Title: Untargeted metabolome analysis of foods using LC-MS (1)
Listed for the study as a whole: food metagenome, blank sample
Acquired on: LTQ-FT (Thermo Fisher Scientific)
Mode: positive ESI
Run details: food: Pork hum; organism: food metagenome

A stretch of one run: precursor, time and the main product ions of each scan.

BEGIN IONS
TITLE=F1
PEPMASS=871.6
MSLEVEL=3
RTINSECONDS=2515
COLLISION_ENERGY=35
515.4 79
520.4 24
539.6 29
556.3 42
635.2 28
697.4 31
819.7 22
835.5 27
837.4 25
854.5 100
END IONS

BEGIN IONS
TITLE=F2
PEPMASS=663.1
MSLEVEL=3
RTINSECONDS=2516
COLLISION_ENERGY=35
355.2 21
454.1 22
515.4 19
567.4 15
605.6 22
644.5 18
645.7 100
646.6 11
654.4 52
655.1 10
END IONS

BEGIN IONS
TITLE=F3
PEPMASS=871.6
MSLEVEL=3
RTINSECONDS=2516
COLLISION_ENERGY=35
341.3 23
358.3 37
498.1 13
515.5 50
557.4 14
644.9 36
652.6 12
820.8 20
836.5 17
854.6 100
END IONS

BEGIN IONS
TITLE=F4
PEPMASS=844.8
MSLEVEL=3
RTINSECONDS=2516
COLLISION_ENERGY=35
499.4 56
546.5 51
549.0 100
574.3 49
592.5 70
691.6 61
763.7 57
823.4 76
835.5 61
836.2 95
END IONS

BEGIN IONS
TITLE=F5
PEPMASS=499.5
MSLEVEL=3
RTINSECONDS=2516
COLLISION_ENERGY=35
363.9 5
421.2 6
421.8 4
442.5 16
450.8 46
452.3 5
469.5 28
470.4 6
490.5 100
491.3 4
END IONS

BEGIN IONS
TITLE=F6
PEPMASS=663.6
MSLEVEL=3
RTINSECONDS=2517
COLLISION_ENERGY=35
355.3 36
454.1 27
455.4 18
567.3 17
568.4 16
605.7 23
644.7 22
646.0 100
654.4 50
655.0 31
END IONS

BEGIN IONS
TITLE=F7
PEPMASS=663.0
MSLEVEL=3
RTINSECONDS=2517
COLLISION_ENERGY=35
355.2 16
454.2 30
515.5 14
550.5 13
567.4 12
605.5 19
636.6 14
644.6 19
645.9 100
654.2 37
END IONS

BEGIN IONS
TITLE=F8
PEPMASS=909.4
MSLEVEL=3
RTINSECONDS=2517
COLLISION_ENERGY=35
535.6 22
781.7 20
784.9 23
800.8 18
832.9 18
838.6 83
866.0 100
872.1 88
876.6 45
894.2 31
END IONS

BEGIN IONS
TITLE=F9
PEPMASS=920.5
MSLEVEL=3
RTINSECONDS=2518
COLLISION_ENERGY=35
355.5 34
620.9 26
708.6 74
795.5 44
839.0 54
863.4 24
894.3 40
909.7 100
END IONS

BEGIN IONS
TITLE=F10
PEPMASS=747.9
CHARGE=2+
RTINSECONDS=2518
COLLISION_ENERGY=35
515.4 5
624.4 7
644.5 5
654.2 5
663.0 100
737.4 6
871.6 10
970.6 6
1303.7 6
1320.6 5
END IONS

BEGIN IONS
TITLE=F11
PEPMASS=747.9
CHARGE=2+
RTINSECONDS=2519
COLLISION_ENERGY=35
515.4 4
624.4 5
663.2 100
664.2 5
730.8 5
737.4 6
871.6 12
970.6 5
1190.6 4
1320.7 5
END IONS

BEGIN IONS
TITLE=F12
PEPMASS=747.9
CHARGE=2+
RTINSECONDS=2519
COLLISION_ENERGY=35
624.4 6
644.5 5
654.6 6
663.3 100
664.0 26
731.0 8
737.4 8
871.6 8
872.7 6
970.7 5
END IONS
